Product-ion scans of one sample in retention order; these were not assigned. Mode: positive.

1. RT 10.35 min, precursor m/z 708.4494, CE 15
peak 708.4455 / 981
peak 701.5687 / 878
peak 701.0146 / 723
peak 700.3246 / 767
peak 697.2582 / 1000
peak 695.0425 / 665
peak 694.8368 / 747
peak 678.2596 / 723
peak 674.0214 / 723
peak 533.0092 / 796

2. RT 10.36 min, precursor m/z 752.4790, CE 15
peak 752.4797 / 1000
peak 749.4693 / 324
peak 745.4637 / 476
peak 741.3092 / 290
peak 738.4494 / 349
peak 724.8796 / 364
peak 711.7786 / 315
peak 699.7292 / 296
peak 625.4059 / 273
peak 213.1095 / 279

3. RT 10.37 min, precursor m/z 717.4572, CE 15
peak 699.1046 / 521
peak 694.9216 / 518
peak 693.0101 / 1000
peak 692.7626 / 482
peak 690.4316 / 567
peak 685.8345 / 545
peak 685.6277 / 644
peak 670.7529 / 594
peak 470.4801 / 507
peak 213.1130 / 502

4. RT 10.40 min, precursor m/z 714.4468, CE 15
peak 714.4466 / 1000
peak 710.9252 / 307
peak 703.9962 / 167
peak 702.7706 / 201
peak 702.4445 / 211
peak 692.9965 / 222
peak 687.0896 / 181
peak 672.4188 / 188
peak 668.4219 / 242
peak 426.2680 / 194

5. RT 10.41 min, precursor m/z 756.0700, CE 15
peak 756.0771 / 1000
peak 744.6660 / 417
peak 744.4668 / 331
peak 741.4618 / 488
peak 740.1567 / 315
peak 722.2831 / 399
peak 712.1030 / 493
peak 691.6514 / 331
peak 687.4157 / 331
peak 549.3387 / 339

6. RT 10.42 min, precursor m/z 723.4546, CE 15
peak 723.4584 / 1000
peak 721.9348 / 115
peak 721.8820 / 189
peak 715.0397 / 149
peak 713.6289 / 112
peak 711.9454 / 190
peak 694.7559 / 142
peak 692.9294 / 152
peak 687.2640 / 170
peak 508.5274 / 118

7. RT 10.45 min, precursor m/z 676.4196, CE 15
peak 676.4124 / 694
peak 668.4117 / 922
peak 668.3950 / 991
peak 665.5779 / 681
peak 653.4104 / 765
peak 650.5990 / 1000
peak 541.3391 / 949
peak 524.3137 / 828
peak 499.3122 / 700
peak 490.5522 / 746

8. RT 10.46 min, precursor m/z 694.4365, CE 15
peak 694.4370 / 1000
peak 687.7173 / 72
peak 682.6582 / 109
peak 680.1055 / 72
peak 665.4298 / 102
peak 663.2610 / 69
peak 654.1621 / 78
peak 539.3414 / 69
peak 443.0689 / 70
peak 133.0872 / 76

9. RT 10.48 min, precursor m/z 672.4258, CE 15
peak 672.4297 / 1000
peak 670.9124 / 214
peak 670.7670 / 171
peak 670.6174 / 208
peak 665.8404 / 305
peak 659.0155 / 271
peak 611.8832 / 161
peak 532.8278 / 186
peak 484.2987 / 202
peak 398.4869 / 250

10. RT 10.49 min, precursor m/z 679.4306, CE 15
peak 679.4299 / 404
peak 679.4211 / 1000
peak 670.2496 / 459
peak 669.8536 / 466
peak 668.0060 / 286
peak 655.1223 / 320
peak 632.2817 / 288
peak 621.3885 / 322
peak 425.7448 / 281
peak 406.9111 / 336

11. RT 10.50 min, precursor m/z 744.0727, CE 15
peak 744.0667 / 1000
peak 734.9462 / 153
peak 724.0920 / 157
peak 723.0519 / 175
peak 720.0339 / 162
peak 714.8504 / 182
peak 708.8350 / 244
peak 702.4496 / 154
peak 675.2405 / 163
peak 577.3525 / 204

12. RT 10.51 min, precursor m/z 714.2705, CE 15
peak 714.2803 / 730
peak 714.2648 / 1000
peak 712.7194 / 468
peak 707.2995 / 508
peak 704.5975 / 444
peak 697.9440 / 668
peak 697.4472 / 441
peak 687.5886 / 449
peak 679.6406 / 573
peak 672.7562 / 483

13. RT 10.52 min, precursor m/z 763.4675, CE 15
peak 763.4697 / 922
peak 761.8878 / 756
peak 752.0255 / 1000
peak 751.9697 / 584
peak 749.2278 / 572
peak 730.0405 / 732
peak 726.4655 / 772
peak 656.4036 / 868
peak 603.3818 / 724
peak 526.5692 / 836

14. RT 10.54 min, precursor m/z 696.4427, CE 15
peak 694.9283 / 994
peak 694.8641 / 680
peak 690.4190 / 752
peak 688.2712 / 982
peak 687.8024 / 778
peak 683.1210 / 987
peak 648.9004 / 675
peak 600.0649 / 778
peak 416.7617 / 849
peak 89.0613 / 1000

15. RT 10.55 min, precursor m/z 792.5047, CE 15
peak 792.5075 / 396
peak 792.4958 / 1000
peak 782.6772 / 148
peak 780.9888 / 193
peak 767.8715 / 129
peak 767.6477 / 153
peak 763.4630 / 145
peak 742.0659 / 187
peak 738.3734 / 120
peak 584.4421 / 127

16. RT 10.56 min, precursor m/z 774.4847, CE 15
peak 774.4841 / 1000
peak 765.4682 / 476
peak 761.8785 / 348
peak 760.6275 / 305
peak 753.4587 / 288
peak 744.6332 / 422
peak 736.2930 / 365
peak 735.4688 / 401
peak 684.4225 / 314
peak 583.5554 / 371

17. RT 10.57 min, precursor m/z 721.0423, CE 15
peak 721.0495 / 1000
peak 712.6017 / 114
peak 711.7698 / 114
peak 710.0352 / 103
peak 709.4510 / 123
peak 706.4497 / 153
peak 685.8418 / 109
peak 678.3106 / 145
peak 575.3444 / 106
peak 511.1082 / 93

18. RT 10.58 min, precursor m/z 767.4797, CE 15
peak 767.4820 / 1000
peak 756.0814 / 109
peak 752.8238 / 105
peak 747.2975 / 91
peak 742.7562 / 89
peak 732.9103 / 90
peak 728.5800 / 95
peak 607.1204 / 93
peak 563.3347 / 95
peak 504.3142 / 99

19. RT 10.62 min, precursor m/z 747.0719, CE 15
peak 747.0793 / 1000
peak 747.0637 / 771
peak 738.4579 / 270
peak 735.4626 / 515
peak 719.2833 / 220
peak 696.9361 / 257
peak 659.1412 / 262
peak 650.4156 / 226
peak 486.2948 / 259
peak 330.2020 / 222

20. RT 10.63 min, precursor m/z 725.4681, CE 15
peak 718.7325 / 734
peak 716.9598 / 822
peak 712.2375 / 1000
peak 705.4290 / 891
peak 705.1617 / 781
peak 695.0255 / 792
peak 672.9232 / 719
peak 460.2878 / 745
peak 348.2114 / 974
peak 89.0585 / 724

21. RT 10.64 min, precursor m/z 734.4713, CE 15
peak 734.4711 / 1000
peak 726.4580 / 371
peak 724.0552 / 410
peak 721.9455 / 367
peak 721.0551 / 345
peak 720.6603 / 485
peak 713.7899 / 859
peak 685.4543 / 361
peak 184.0731 / 499
peak 89.0608 / 545

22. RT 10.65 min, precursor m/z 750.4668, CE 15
peak 750.4683 / 1000
peak 748.6263 / 167
peak 744.1305 / 185
peak 741.2953 / 268
peak 738.4816 / 209
peak 738.4570 / 190
peak 738.2650 / 338
peak 703.9096 / 188
peak 554.3588 / 167
peak 89.0609 / 178

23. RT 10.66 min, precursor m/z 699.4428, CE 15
peak 699.4473 / 1000
peak 693.4305 / 695
peak 690.8488 / 902
peak 689.6027 / 727
peak 685.4295 / 886
peak 676.2777 / 732
peak 675.0941 / 655
peak 671.7731 / 675
peak 662.4130 / 649
peak 657.4189 / 732

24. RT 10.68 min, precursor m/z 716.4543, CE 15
peak 716.4510 / 900
peak 707.2825 / 656
peak 703.4515 / 703
peak 696.9320 / 697
peak 693.1484 / 748
peak 526.5779 / 1000
peak 505.3112 / 664
peak 482.2935 / 651
peak 445.2845 / 581
peak 89.0603 / 618

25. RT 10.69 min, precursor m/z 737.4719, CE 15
peak 737.4655 / 716
peak 726.4739 / 1000
peak 724.2672 / 558
peak 722.9617 / 732
peak 717.6140 / 576
peak 709.2482 / 785
peak 704.1649 / 696
peak 686.0146 / 745
peak 593.3912 / 696
peak 560.5980 / 696

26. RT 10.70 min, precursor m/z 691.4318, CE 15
peak 691.4316 / 882
peak 684.4055 / 384
peak 682.2532 / 583
peak 682.0856 / 528
peak 681.0378 / 639
peak 679.6177 / 359
peak 679.4152 / 372
peak 671.2900 / 1000
peak 665.7309 / 414
peak 475.0455 / 405

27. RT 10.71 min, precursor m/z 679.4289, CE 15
peak 679.4282 / 1000
peak 670.5631 / 232
peak 667.9176 / 399
peak 662.3368 / 260
peak 656.9157 / 236
peak 639.3073 / 223
peak 584.2140 / 297
peak 456.5337 / 238
peak 445.2809 / 282
peak 89.0594 / 253

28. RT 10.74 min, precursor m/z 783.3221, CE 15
peak 783.3187 / 386
peak 779.8920 / 375
peak 772.8096 / 476
peak 770.8799 / 427
peak 749.4629 / 411
peak 745.3293 / 356
peak 737.9553 / 373
peak 736.0235 / 348
peak 483.5470 / 354
peak 184.0722 / 1000

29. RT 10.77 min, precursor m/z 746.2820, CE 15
peak 744.6450 / 662
peak 736.9504 / 838
peak 736.2793 / 975
peak 733.6298 / 722
peak 724.3094 / 849
peak 680.9344 / 651
peak 678.1010 / 753
peak 613.6609 / 788
peak 436.9487 / 662
peak 422.2509 / 1000

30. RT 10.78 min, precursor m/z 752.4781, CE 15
peak 741.2812 / 1000
peak 741.1624 / 608
peak 737.4016 / 625
peak 726.6358 / 559
peak 720.6942 / 723
peak 714.1631 / 539
peak 710.1742 / 629
peak 628.3865 / 520
peak 598.6914 / 520
peak 520.3105 / 531

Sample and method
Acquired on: Waters SYNAPT G2-S
